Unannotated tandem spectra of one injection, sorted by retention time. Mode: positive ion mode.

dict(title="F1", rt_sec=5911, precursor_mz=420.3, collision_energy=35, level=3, x=[266.4], rel=[100])

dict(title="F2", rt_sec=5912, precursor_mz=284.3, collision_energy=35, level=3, x=[80.9, 98.1, 112.0, 240.2, 246.1, 266.4], rel=[3, 3, 9, 27, 7, 100])

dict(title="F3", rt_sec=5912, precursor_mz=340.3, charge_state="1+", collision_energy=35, x=[110.9, 121.0, 124.2, 134.9, 137.0, 142.1, 147.1, 149.1, 154.1, 161.1, 163.1, 164.9, 167.2, 175.0, 179.1, 183.9, 189.0, 193.1, 217.1, 245.3, 263.2, 280.4, 298.4, 304.3, 322.2], rel=[2, 5, 2, 4, 4, 4, 7, 5, 3, 6, 7, 4, 2, 6, 7, 9, 5, 6, 5, 34, 100, 73, 88, 11, 98])

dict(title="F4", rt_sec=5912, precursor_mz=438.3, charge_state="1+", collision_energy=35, x=[266.4, 267.5, 284.3, 285.4, 396.1, 420.3, 421.3], rel=[5, 2, 30, 21, 2, 100, 87])

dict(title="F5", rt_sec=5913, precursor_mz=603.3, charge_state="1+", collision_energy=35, x=[269.2, 299.2, 317.3, 332.4, 339.0, 361.4, 421.2, 431.0, 441.2, 459.5, 489.2, 585.1], rel=[55, 18, 100, 12, 15, 60, 11, 31, 26, 29, 8, 11])

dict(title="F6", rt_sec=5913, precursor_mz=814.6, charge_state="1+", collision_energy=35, x=[283.1, 349.4, 389.5, 457.5, 475.2, 486.3, 495.4, 638.4, 671.5, 672.8, 783.4, 796.6, 797.5], rel=[5, 7, 6, 3, 9, 7, 3, 4, 3, 2, 11, 100, 12])

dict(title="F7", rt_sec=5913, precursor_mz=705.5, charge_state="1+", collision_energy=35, x=[290.9, 303.5, 317.0, 336.5, 337.4, 351.2, 353.2, 373.5, 376.1, 393.4, 409.3, 410.4, 463.1, 502.7, 514.1, 531.7, 533.5, 547.5, 554.3, 575.8, 586.8, 596.5, 605.6, 612.0, 614.0, 650.7, 659.9, 686.8, 687.6, 688.6, 705.7], rel=[41, 13, 30, 9, 22, 61, 75, 14, 15, 21, 100, 65, 12, 6, 19, 21, 26, 23, 11, 6, 67, 5, 27, 30, 10, 5, 41, 57, 44, 34, 14])

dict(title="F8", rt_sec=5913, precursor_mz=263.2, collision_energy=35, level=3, x=[78.8, 93.0, 95.1, 105.2, 118.8, 121.1, 123.2, 133.1, 135.1, 137.1, 144.9, 147.1, 149.2, 150.9, 163.1, 165.2, 174.9, 177.3, 179.0, 189.2, 191.3, 193.0, 195.3, 219.2, 245.3], rel=[3, 3, 5, 4, 4, 9, 6, 13, 7, 6, 3, 7, 5, 7, 5, 6, 5, 4, 6, 9, 3, 4, 4, 6, 100])

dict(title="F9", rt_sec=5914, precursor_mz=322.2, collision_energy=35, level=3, x=[79.4, 151.0, 163.4, 184.2, 192.4, 194.2, 205.9, 245.3, 262.5, 263.2, 280.4, 304.5, 307.6, 320.5], rel=[13, 7, 3, 6, 4, 24, 5, 30, 7, 33, 100, 8, 8, 6])

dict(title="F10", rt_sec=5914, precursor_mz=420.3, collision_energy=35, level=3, x=[266.4, 267.4], rel=[100, 6])

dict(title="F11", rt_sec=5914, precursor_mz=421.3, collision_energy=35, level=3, x=[266.3, 267.3], rel=[24, 100])

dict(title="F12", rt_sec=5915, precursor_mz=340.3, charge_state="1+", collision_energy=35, x=[121.0, 123.1, 126.9, 133.0, 135.1, 136.7, 142.1, 151.0, 153.0, 156.3, 161.1, 163.0, 165.0, 167.1, 169.3, 175.1, 179.0, 181.2, 184.2, 189.2, 196.0, 207.0, 220.9, 224.1, 245.2, 263.2, 280.3, 281.3, 298.4, 304.2, 322.3], rel=[4, 3, 5, 6, 3, 2, 7, 5, 3, 2, 7, 2, 3, 3, 3, 5, 6, 3, 6, 8, 7, 5, 3, 3, 50, 100, 70, 2, 93, 10, 89])

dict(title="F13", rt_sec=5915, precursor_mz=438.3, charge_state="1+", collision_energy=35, x=[267.4, 284.3, 285.4, 420.3, 421.3], rel=[3, 23, 18, 100, 65])

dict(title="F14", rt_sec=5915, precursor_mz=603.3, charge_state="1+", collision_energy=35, x=[215.1, 269.3, 285.3, 316.9, 361.3, 434.5, 441.2, 515.1, 519.2, 529.3, 541.5, 558.6, 580.6, 585.4], rel=[34, 69, 62, 31, 68, 15, 49, 10, 48, 20, 19, 24, 9, 100])

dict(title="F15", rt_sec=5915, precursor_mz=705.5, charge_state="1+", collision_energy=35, x=[317.5, 335.3, 351.4, 353.1, 409.3, 410.5, 521.1, 527.4, 535.7, 549.7, 559.0, 575.6, 587.1, 604.8, 686.7, 687.7, 701.7], rel=[62, 49, 36, 40, 100, 46, 74, 28, 66, 13, 33, 28, 48, 72, 17, 15, 22])

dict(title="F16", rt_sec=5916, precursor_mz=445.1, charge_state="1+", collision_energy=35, x=[341.2, 427.3, 429.1], rel=[7, 4, 100])

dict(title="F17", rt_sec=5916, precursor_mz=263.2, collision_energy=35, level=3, x=[108.7, 147.1, 149.1, 151.1, 164.9, 217.0, 245.3], rel=[3, 5, 3, 14, 5, 2, 100])

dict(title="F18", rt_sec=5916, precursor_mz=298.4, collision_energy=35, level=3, x=[140.1, 175.1, 280.3], rel=[2, 5, 100])

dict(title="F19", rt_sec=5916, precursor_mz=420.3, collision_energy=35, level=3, x=[266.3, 267.0], rel=[100, 2])

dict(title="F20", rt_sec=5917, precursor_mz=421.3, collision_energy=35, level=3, x=[115.5, 266.3, 267.4], rel=[2, 15, 100])

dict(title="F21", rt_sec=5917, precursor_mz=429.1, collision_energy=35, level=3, x=[341.1, 358.1, 358.7], rel=[100, 7, 9])

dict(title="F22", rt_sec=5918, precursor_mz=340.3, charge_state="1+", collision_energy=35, x=[120.8, 122.9, 126.9, 142.2, 149.1, 151.2, 154.1, 161.2, 163.1, 165.0, 175.1, 178.9, 183.2, 184.2, 189.0, 203.2, 211.1, 238.5, 245.3, 262.8, 263.4, 280.4, 298.3, 304.4, 322.3, 325.2], rel=[4, 4, 3, 3, 8, 5, 3, 3, 2, 8, 4, 3, 3, 5, 5, 4, 5, 2, 18, 21, 58, 54, 100, 6, 53, 4])

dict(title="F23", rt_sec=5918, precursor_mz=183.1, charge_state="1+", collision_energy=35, x=[128.9, 146.9, 164.9], rel=[12, 42, 100])

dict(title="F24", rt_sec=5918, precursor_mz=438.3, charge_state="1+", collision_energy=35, x=[266.5, 284.3, 285.3, 420.3, 421.3], rel=[2, 26, 15, 100, 59])

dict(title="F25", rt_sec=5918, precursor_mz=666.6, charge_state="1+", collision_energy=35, x=[198.0, 291.2, 536.9, 617.5, 629.3, 648.7], rel=[16, 23, 47, 54, 20, 100])

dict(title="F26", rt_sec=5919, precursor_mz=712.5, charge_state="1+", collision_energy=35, x=[269.2, 281.3, 302.3, 349.4, 351.3, 369.4, 424.3, 441.4, 490.2, 493.7, 501.4, 505.6, 507.6, 523.5, 529.8, 531.4, 535.6, 545.4, 558.2, 559.7, 562.1, 609.7, 627.4, 645.5, 668.4, 676.4, 680.6, 694.6], rel=[49, 14, 37, 14, 36, 5, 35, 13, 13, 16, 10, 73, 46, 13, 26, 33, 11, 53, 41, 5, 34, 35, 94, 100, 15, 37, 22, 20])

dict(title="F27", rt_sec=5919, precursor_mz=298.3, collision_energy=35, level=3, x=[280.3], rel=[100])

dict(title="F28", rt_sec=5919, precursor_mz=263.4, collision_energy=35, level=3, x=[95.1, 109.0, 110.7, 121.1, 123.2, 132.8, 147.0, 151.0, 161.1, 165.0, 175.0, 177.1, 181.3, 189.1, 203.3, 205.2, 221.2, 245.3], rel=[16, 3, 5, 15, 2, 13, 5, 14, 6, 18, 5, 7, 10, 11, 7, 12, 7, 100])

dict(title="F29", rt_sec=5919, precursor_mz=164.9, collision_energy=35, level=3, x=[68.9, 128.8, 146.9], rel=[11, 24, 100])

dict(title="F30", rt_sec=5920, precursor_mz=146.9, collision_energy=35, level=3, x=[68.9, 98.8, 110.8, 129.0], rel=[100, 33, 50, 65])

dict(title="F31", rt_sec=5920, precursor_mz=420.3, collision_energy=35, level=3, x=[266.3, 267.4], rel=[100, 4])

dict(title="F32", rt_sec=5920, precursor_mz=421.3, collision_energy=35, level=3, x=[266.4, 267.4], rel=[23, 100])

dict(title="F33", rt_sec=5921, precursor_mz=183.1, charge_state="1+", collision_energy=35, x=[129.0, 146.9, 165.0], rel=[9, 47, 100])

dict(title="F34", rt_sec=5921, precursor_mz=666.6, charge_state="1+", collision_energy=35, x=[283.1, 311.5, 327.1, 340.3, 369.7, 435.4, 486.6, 487.4, 500.2, 530.5, 553.8, 591.3, 595.5, 610.4, 617.8, 648.4, 649.6], rel=[51, 29, 100, 12, 22, 10, 49, 51, 43, 21, 21, 33, 64, 39, 32, 91, 38])

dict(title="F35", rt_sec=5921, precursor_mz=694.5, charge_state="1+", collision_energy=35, x=[323.4, 595.5, 607.5, 663.4], rel=[2, 7, 8, 100])

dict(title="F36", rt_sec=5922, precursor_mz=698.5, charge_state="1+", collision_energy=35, x=[246.9, 373.8, 390.7, 420.4, 464.7, 470.5, 506.7, 545.4, 547.1, 587.7, 601.6, 633.5, 647.5, 682.7, 683.9], rel=[62, 58, 47, 71, 22, 21, 28, 34, 13, 16, 93, 14, 23, 100, 71])

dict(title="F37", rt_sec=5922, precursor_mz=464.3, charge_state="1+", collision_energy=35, x=[292.6, 310.3, 446.3], rel=[4, 25, 100])

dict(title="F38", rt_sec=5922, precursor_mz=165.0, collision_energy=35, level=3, x=[69.0, 87.0, 97.1, 128.9, 142.2, 146.9], rel=[7, 5, 10, 49, 9, 100])

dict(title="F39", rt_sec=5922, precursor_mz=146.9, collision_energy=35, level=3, x=[68.9, 84.9, 111.1, 129.0], rel=[100, 58, 81, 9])

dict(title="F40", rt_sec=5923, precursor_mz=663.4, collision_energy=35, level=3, x=[495.5, 551.4, 607.4], rel=[6, 70, 100])

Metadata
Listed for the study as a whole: food metagenome, blank sample
Acquired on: LTQ-FT (Thermo Fisher Scientific)
This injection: organism: food metagenome; food: Pork hum
Study: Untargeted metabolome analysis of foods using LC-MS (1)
